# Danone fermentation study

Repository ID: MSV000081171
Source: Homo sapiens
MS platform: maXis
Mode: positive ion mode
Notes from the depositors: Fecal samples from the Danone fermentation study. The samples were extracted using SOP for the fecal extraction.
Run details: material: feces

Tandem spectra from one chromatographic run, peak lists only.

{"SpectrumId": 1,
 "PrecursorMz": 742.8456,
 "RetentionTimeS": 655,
 "msms": [[81.030,23],[87.043,52],[117.092,19],[211.035,12],[226.948,12],[229.140,17],[233.172,16],[337.112,21],[389.261,15],[461.818,16],[545.361,15],[561.349,12],[670.457,13],[676.604,12],[709.483,14],[725.495,100],[725.842,80],[726.162,25],[738.734,12],[740.869,14],[741.200,29],[742.849,89]]}

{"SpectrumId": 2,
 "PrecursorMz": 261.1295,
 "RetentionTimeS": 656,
 "msms": [[90.979,4],[91.980,5],[180.875,3],[216.168,3],[220.842,4],[261.128,100]]}

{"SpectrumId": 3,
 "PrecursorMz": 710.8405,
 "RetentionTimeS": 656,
 "msms": [[101.098,8],[108.083,5],[117.089,7],[137.110,7],[166.126,10],[175.132,6],[195.144,8],[215.155,10],[226.954,8],[233.170,8],[273.187,5],[322.230,5],[337.105,12],[360.256,7],[365.135,100],[366.144,24],[367.146,7],[389.261,5],[563.376,5],[621.418,6],[702.469,5],[707.137,7]]}

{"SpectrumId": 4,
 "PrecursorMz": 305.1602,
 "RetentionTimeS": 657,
 "msms": [[82.944,2],[90.981,7],[91.056,7],[134.059,4],[134.960,4],[178.013,3],[179.138,2],[236.989,3],[261.034,3],[291.935,4],[303.151,9],[305.158,100]]}

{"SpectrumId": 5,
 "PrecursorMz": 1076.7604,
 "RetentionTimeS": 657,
 "msms": [[87.045,2],[117.090,2],[233.172,2],[447.301,2],[505.341,2],[563.374,2],[621.421,4],[679.462,4],[680.469,2],[737.492,2],[795.539,2],[853.590,2],[854.607,2],[855.593,2],[969.655,2],[970.684,2],[1027.704,2],[1028.687,2],[1074.273,10],[1074.778,17],[1074.947,2],[1076.755,100]]}

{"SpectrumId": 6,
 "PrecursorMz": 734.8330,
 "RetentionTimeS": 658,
 "msms": [[81.030,22],[87.043,24],[106.967,22],[206.135,17],[226.949,16],[264.207,17],[316.222,19],[325.223,30],[334.875,15],[421.238,27],[430.909,18],[437.778,19],[461.009,15],[524.853,15],[689.450,23],[691.588,19],[730.998,19],[731.164,46],[731.501,37],[731.820,30],[732.132,16],[734.831,100]]}

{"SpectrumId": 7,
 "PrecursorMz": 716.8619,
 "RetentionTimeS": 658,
 "msms": [[99.080,79],[117.090,92],[157.122,53],[186.127,54],[228.820,44],[233.173,59],[247.831,68],[267.176,58],[305.871,94],[351.225,51],[380.246,68],[409.269,70],[438.287,83],[447.294,93],[467.309,84],[467.818,39],[496.333,100],[505.340,47],[525.361,42],[554.368,41],[563.376,55],[679.460,59]]}

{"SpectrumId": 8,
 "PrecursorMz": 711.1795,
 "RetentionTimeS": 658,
 "msms": [[99.082,12],[108.085,21],[117.089,36],[166.127,16],[175.133,34],[209.079,9],[215.147,15],[226.956,10],[233.174,17],[316.904,10],[331.238,9],[337.103,24],[338.109,12],[365.139,100],[366.140,53],[367.142,16],[505.340,9],[561.428,8],[563.374,8],[621.418,11],[680.472,12],[709.502,15]]}

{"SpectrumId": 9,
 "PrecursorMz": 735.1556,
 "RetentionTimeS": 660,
 "msms": [[81.031,15],[87.046,14],[117.089,20],[118.094,12],[186.115,13],[215.144,15],[226.948,19],[329.191,15],[331.210,12],[344.902,13],[408.257,15],[430.911,14],[438.276,13],[563.377,20],[603.426,14],[731.167,14],[731.467,17],[731.818,17],[731.870,13],[733.189,15],[733.497,45],[735.162,100]]}

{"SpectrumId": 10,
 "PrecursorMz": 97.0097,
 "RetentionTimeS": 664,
 "msms": [[85.008,8],[88.003,9],[97.009,100]]}

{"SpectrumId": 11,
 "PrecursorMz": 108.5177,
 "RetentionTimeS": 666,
 "msms": [[81.940,6],[82.994,8],[86.007,26],[87.004,100],[90.948,9],[95.010,19],[95.889,4],[96.009,48],[97.008,4],[97.954,5],[98.014,7],[98.949,4],[99.948,8],[100.944,5]]}

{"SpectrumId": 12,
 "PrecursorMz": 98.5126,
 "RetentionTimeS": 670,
 "msms": [[80.974,9],[82.997,4],[83.993,3],[86.008,4],[87.004,100],[87.048,3],[87.090,3],[90.114,5],[90.950,9],[95.011,6],[96.010,80],[97.010,30]]}

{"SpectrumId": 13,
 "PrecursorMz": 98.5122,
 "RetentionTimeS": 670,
 "msms": [[77.998,4],[86.007,4],[87.004,88],[90.947,5],[95.011,5],[96.010,100],[97.011,16]]}

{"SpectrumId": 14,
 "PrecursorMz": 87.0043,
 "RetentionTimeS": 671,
 "msms": [[77.990,15],[87.005,100]]}

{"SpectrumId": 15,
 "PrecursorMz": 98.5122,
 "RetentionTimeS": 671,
 "msms": [[78.000,4],[87.004,85],[88.003,4],[89.998,4],[90.947,7],[96.009,100],[97.009,17]]}

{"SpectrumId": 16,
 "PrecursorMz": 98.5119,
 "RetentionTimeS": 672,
 "msms": [[77.000,4],[77.999,7],[80.973,4],[86.961,4],[87.004,100],[88.009,4],[90.928,4],[90.948,9],[95.011,4],[96.009,95],[97.011,25]]}

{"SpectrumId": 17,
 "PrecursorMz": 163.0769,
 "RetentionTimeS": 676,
 "msms": [[105.031,16],[115.961,10],[117.985,8],[125.986,5],[130.077,8],[131.976,5],[136.954,4],[141.959,6],[143.998,6],[145.017,7],[148.973,5],[157.976,5],[159.995,9],[163.075,100]]}

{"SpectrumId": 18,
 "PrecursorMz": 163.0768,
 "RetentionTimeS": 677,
 "msms": [[81.064,4],[84.957,5],[95.087,5],[105.035,59],[106.032,5],[113.965,12],[114.916,9],[117.979,7],[118.962,5],[120.965,5],[128.017,7],[131.968,5],[136.982,5],[140.031,6],[143.962,3],[155.042,5],[159.970,7],[163.075,100]]}

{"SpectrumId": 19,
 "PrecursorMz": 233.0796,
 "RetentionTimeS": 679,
 "msms": [[105.030,6],[105.046,3],[136.933,7],[147.077,3],[150.986,4],[160.988,4],[165.990,4],[188.898,5],[188.926,15],[193.931,3],[197.011,8],[200.105,5],[208.935,3],[208.974,3],[209.058,3],[210.935,7],[211.942,35],[215.022,10],[215.929,4],[217.946,3],[221.934,4],[233.078,100]]}

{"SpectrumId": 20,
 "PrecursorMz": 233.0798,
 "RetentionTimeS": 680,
 "msms": [[94.039,5],[105.033,23],[154.943,4],[159.969,4],[170.923,7],[180.907,4],[187.058,4],[188.924,12],[190.967,3],[193.926,8],[197.015,3],[201.930,6],[209.065,10],[209.791,4],[209.944,3],[210.931,14],[211.942,12],[218.068,12],[229.997,5],[230.909,5],[230.988,5],[233.078,100]]}

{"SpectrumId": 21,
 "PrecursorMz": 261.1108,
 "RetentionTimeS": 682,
 "msms": [[113.965,6],[130.058,9],[139.113,8],[154.941,16],[174.878,4],[202.909,9],[204.049,4],[209.922,6],[211.918,8],[238.931,7],[239.913,8],[244.880,5],[246.917,5],[247.949,11],[254.888,6],[261.111,100]]}

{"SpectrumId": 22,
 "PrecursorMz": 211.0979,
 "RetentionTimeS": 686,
 "msms": [[89.058,6],[97.101,4],[98.983,5],[105.032,38],[129.970,5],[143.999,5],[145.979,4],[149.031,5],[149.058,100],[150.066,12],[170.910,5],[174.987,5],[175.929,6],[186.926,4],[186.965,6],[188.928,19],[188.978,5],[193.925,15],[195.130,5],[197.018,9],[205.943,11]]}

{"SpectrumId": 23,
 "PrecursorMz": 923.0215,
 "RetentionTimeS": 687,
 "msms": [[175.990,9],[185.948,5],[229.920,6],[247.937,15],[250.914,9],[268.926,5],[299.931,5],[317.942,6],[319.938,7],[321.928,20],[341.936,5],[342.921,5],[433.947,7],[453.951,11],[454.939,8],[565.964,15],[566.955,7],[677.976,26],[678.977,6],[789.989,53],[790.989,7],[923.015,100]]}

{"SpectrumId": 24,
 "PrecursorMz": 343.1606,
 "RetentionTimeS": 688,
 "msms": [[105.034,24],[163.075,100],[164.079,14]]}

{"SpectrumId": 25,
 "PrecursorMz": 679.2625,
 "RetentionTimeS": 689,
 "msms": [[296.862,7],[337.054,7],[337.106,47],[337.773,9],[338.106,27],[339.949,8],[365.140,100],[366.139,49],[367.154,9],[400.838,11],[402.048,7],[410.816,8],[416.813,7],[478.225,8],[481.722,8],[573.916,9],[588.864,7],[600.318,11],[614.654,7],[636.938,11],[650.695,8],[672.464,8]]}

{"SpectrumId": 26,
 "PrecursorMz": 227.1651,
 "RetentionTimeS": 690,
 "msms": [[77.039,10],[101.049,10],[105.034,36],[118.946,16],[119.975,11],[128.948,13],[141.094,11],[142.964,8],[144.929,9],[149.058,100],[149.906,8],[150.063,8],[151.110,8],[163.946,11],[176.082,9],[181.948,16],[186.954,21],[186.978,10],[194.978,16],[202.970,8],[204.965,19],[227.168,8]]}

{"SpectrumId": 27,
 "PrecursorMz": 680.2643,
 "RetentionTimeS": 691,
 "msms": [[149.056,10],[234.087,10],[235.062,6],[304.794,10],[316.879,10],[336.084,7],[337.109,75],[338.109,27],[338.353,6],[351.775,11],[365.136,100],[366.143,26],[367.140,11],[402.793,6],[520.595,9],[527.731,9],[537.539,11],[600.109,6],[601.199,6],[629.154,9],[634.748,6],[643.691,6]]}

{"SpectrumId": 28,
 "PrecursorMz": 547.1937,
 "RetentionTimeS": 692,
 "msms": [[98.969,5],[125.993,5],[149.057,5],[175.864,5],[224.848,5],[269.897,5],[337.104,100],[338.106,25],[339.757,5],[399.092,14],[419.775,5],[451.047,7],[452.957,6],[469.076,6],[476.234,5],[481.739,7],[493.748,6],[498.495,6],[510.001,7],[513.900,6],[526.994,16],[529.677,5]]}

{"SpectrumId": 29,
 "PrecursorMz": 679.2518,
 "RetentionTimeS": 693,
 "msms": [[145.123,7],[149.058,15],[296.351,8],[336.982,4],[337.069,7],[337.106,53],[338.112,6],[339.108,11],[365.073,6],[365.134,100],[366.142,16],[366.982,8],[390.016,5],[468.804,5],[471.465,7],[477.222,8],[509.521,7],[518.092,7],[580.338,5],[580.952,7],[658.852,5],[670.550,5]]}

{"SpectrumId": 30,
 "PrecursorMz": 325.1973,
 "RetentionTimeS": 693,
 "msms": [[105.032,6],[136.933,10],[145.984,7],[214.973,8],[222.842,6],[241.037,8],[249.876,6],[259.965,5],[279.169,8],[280.875,9],[281.880,8],[282.879,10],[285.888,10],[286.964,8],[290.887,5],[298.837,9],[302.997,7],[303.881,7],[305.878,8],[307.265,7],[310.856,8],[325.197,100]]}

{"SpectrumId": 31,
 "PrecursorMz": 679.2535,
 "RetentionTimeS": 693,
 "msms": [[164.077,6],[233.075,6],[243.098,7],[268.046,6],[325.289,10],[337.103,75],[338.112,14],[339.105,12],[363.433,8],[365.133,100],[365.207,13],[366.140,13],[408.830,7],[492.704,8],[503.725,7],[524.054,9],[572.207,9],[588.849,7],[600.119,7],[613.882,9],[636.771,9],[644.526,8]]}

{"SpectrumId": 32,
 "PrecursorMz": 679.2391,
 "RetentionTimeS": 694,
 "msms": [[105.031,10],[163.074,7],[209.256,9],[227.027,5],[337.110,45],[338.107,9],[344.933,8],[365.088,5],[365.137,100],[366.149,5],[412.780,7],[426.728,5],[456.846,5],[551.364,6],[552.953,7],[576.700,5],[590.384,6],[618.293,7],[620.125,4],[621.664,5],[656.693,5],[659.646,5]]}

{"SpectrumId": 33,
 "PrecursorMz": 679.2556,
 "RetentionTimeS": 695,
 "msms": [[149.057,4],[258.916,5],[279.915,3],[283.032,5],[318.977,4],[337.102,31],[338.099,11],[365.135,100],[366.140,24],[400.874,4],[416.819,5],[467.034,3],[555.787,4],[594.223,5],[599.809,6],[607.350,6],[609.698,4],[641.840,4],[644.246,4],[655.263,5],[656.860,4],[675.962,4]]}

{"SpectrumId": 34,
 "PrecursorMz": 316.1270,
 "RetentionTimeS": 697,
 "msms": [[105.034,11],[149.060,100],[150.065,10]]}

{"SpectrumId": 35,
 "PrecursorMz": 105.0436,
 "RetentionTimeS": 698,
 "msms": [[77.037,55],[95.050,31],[96.054,100]]}

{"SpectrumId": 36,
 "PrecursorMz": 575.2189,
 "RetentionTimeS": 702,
 "msms": [[105.034,12],[115.095,8],[204.054,9],[261.108,46],[313.888,6],[318.688,8],[332.154,6],[335.149,6],[337.108,53],[338.117,11],[365.137,100],[366.134,12],[372.996,10],[429.158,6],[443.968,9],[455.291,7],[474.968,9],[477.727,7],[482.935,8],[495.835,7],[559.022,7],[570.867,9]]}

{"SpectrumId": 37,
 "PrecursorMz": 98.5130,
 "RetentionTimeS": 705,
 "msms": [[80.973,32],[86.997,50],[96.010,100]]}

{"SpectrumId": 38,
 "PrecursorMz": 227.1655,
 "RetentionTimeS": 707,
 "msms": [[105.033,60],[117.979,9],[125.087,9],[126.968,10],[127.974,7],[149.058,100],[150.060,7],[150.985,15],[159.969,11],[161.947,12],[168.996,8],[172.991,9],[174.987,7],[181.951,11],[181.984,7],[186.949,8],[191.152,7],[201.992,7],[209.079,13],[209.155,30],[211.092,16],[220.986,8]]}

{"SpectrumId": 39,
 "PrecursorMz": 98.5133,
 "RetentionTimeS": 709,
 "msms": [[86.901,23],[87.004,100],[90.947,21],[96.010,82]]}

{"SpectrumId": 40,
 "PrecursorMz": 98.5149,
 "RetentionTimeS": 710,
 "msms": [[80.973,15],[87.004,100],[88.000,35],[96.010,87],[97.000,17]]}

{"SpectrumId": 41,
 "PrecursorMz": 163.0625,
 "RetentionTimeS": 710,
 "msms": [[83.050,6],[105.034,100],[106.069,3],[115.968,4]]}

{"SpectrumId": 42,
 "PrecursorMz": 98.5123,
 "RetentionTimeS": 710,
 "msms": [[78.000,12],[80.971,9],[87.004,100],[90.947,21],[96.009,45],[97.010,11]]}

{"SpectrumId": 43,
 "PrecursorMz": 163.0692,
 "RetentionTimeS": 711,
 "msms": [[78.997,7],[97.968,5],[105.032,100],[116.961,6],[127.977,10],[139.983,15],[154.052,9]]}

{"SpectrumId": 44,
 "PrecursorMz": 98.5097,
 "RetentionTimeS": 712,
 "msms": [[87.005,100],[96.010,48]]}

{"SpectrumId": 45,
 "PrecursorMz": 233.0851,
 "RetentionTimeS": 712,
 "msms": [[105.034,100],[160.994,22],[173.925,16],[180.017,15],[183.005,13],[186.084,15],[188.923,17],[188.944,13],[189.020,11],[192.978,14],[197.009,27],[209.062,17],[209.947,19],[210.938,15],[211.944,17],[212.925,13],[214.983,16],[215.023,35],[217.021,13],[230.945,18]]}

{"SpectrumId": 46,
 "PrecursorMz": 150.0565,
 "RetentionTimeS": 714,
 "msms": [[77.038,8],[95.046,5],[104.994,6],[105.033,100],[106.036,12],[110.014,7],[121.030,5],[126.955,6],[141.917,5],[145.010,6]]}

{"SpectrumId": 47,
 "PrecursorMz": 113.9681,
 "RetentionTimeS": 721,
 "msms": [[90.927,10],[90.948,100],[96.043,10],[100.925,6],[100.945,15],[108.959,27]]}

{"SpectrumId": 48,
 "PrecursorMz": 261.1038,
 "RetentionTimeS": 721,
 "msms": [[109.103,95],[118.915,54],[140.065,49],[163.025,42],[196.934,100],[203.052,54],[220.911,88],[244.939,54],[249.918,77]]}

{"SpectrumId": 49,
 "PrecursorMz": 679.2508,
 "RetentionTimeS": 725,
 "msms": [[105.034,6],[197.159,3],[337.107,33],[339.078,3],[339.111,4],[365.086,9],[365.137,100],[366.138,13],[489.940,3],[533.893,3],[536.871,3],[553.002,4],[556.622,3],[563.734,4],[584.925,4],[614.185,3],[624.990,4],[631.919,3],[634.715,4]]}

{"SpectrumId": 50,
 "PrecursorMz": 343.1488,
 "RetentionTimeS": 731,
 "msms": [[105.033,31],[163.044,4],[163.075,100],[164.078,15],[288.890,3],[292.757,3]]}

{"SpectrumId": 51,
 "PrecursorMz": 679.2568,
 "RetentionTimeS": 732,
 "msms": [[173.960,4],[337.104,44],[338.110,5],[358.863,3],[365.031,3],[365.138,100],[366.139,16],[481.792,5],[506.265,3],[608.756,4],[617.904,4],[642.158,5]]}

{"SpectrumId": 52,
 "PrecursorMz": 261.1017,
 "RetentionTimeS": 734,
 "msms": [[144.992,56],[158.936,51],[160.973,42],[168.110,62],[204.057,42],[255.020,40],[257.920,100]]}

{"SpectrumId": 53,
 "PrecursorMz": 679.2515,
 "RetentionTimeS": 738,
 "msms": [[152.945,10],[185.947,6],[233.087,7],[243.095,5],[283.037,5],[337.060,8],[337.107,94],[363.166,5],[365.086,7],[365.139,100],[366.140,44],[367.144,6],[409.061,4],[429.106,5],[527.146,5],[550.574,6],[550.712,4],[551.471,6],[578.765,5],[599.905,5],[610.353,6],[621.740,7]]}

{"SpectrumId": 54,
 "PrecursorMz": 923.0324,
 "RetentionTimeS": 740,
 "msms": [[227.934,7],[229.920,8],[245.937,16],[246.917,7],[247.931,18],[250.916,13],[259.927,7],[268.925,7],[319.939,9],[321.931,13],[341.936,15],[431.946,8],[433.947,7],[453.949,16],[545.958,8],[565.959,27],[566.943,11],[655.980,7],[677.979,54],[678.978,19],[789.988,100],[790.997,11]]}

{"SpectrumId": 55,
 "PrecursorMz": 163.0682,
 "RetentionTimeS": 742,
 "msms": [[105.034,100],[117.051,10],[117.975,8],[139.983,17],[140.018,14],[152.981,9]]}

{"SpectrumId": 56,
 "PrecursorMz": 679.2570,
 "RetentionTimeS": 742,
 "msms": [[212.105,3],[311.082,3],[337.105,78],[338.114,6],[339.111,4],[346.998,3],[365.138,100],[366.139,23],[367.153,5],[387.874,3],[405.282,3],[537.797,3]]}

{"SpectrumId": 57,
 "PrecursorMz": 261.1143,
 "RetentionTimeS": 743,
 "msms": [[105.032,62],[109.101,48],[141.092,59],[146.995,50],[149.943,50],[151.009,55],[165.091,50],[182.090,52],[186.932,50],[191.146,64],[192.951,100],[196.921,45],[202.898,79],[208.891,71],[213.982,43],[215.934,71],[220.948,43],[234.964,81],[236.914,57],[238.890,57],[239.933,50],[256.945,52]]}

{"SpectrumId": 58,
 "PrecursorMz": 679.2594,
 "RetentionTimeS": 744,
 "msms": [[84.959,4],[105.032,4],[149.062,6],[200.993,4],[239.008,4],[255.312,4],[267.052,4],[306.354,5],[337.067,4],[337.105,49],[338.103,12],[339.112,5],[339.218,6],[354.900,5],[365.135,100],[366.140,34],[367.139,7],[394.823,4],[402.831,4],[444.318,5],[546.688,4],[553.618,5]]}

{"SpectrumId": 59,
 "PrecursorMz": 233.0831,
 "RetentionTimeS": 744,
 "msms": [[105.033,100],[106.051,23],[118.919,24],[132.968,20],[152.111,44],[154.992,19],[164.998,28],[166.929,21],[168.928,20],[173.017,15],[186.933,18],[191.965,24],[193.048,30],[197.012,24],[209.060,29],[209.268,20],[209.948,32],[211.943,37],[214.914,26],[221.935,27],[228.966,17]]}

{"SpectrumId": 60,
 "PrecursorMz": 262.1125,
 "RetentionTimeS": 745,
 "msms": [[170.991,44],[196.973,34],[197.010,36],[200.959,38],[205.083,30],[223.041,64],[237.902,39],[262.116,100]]}
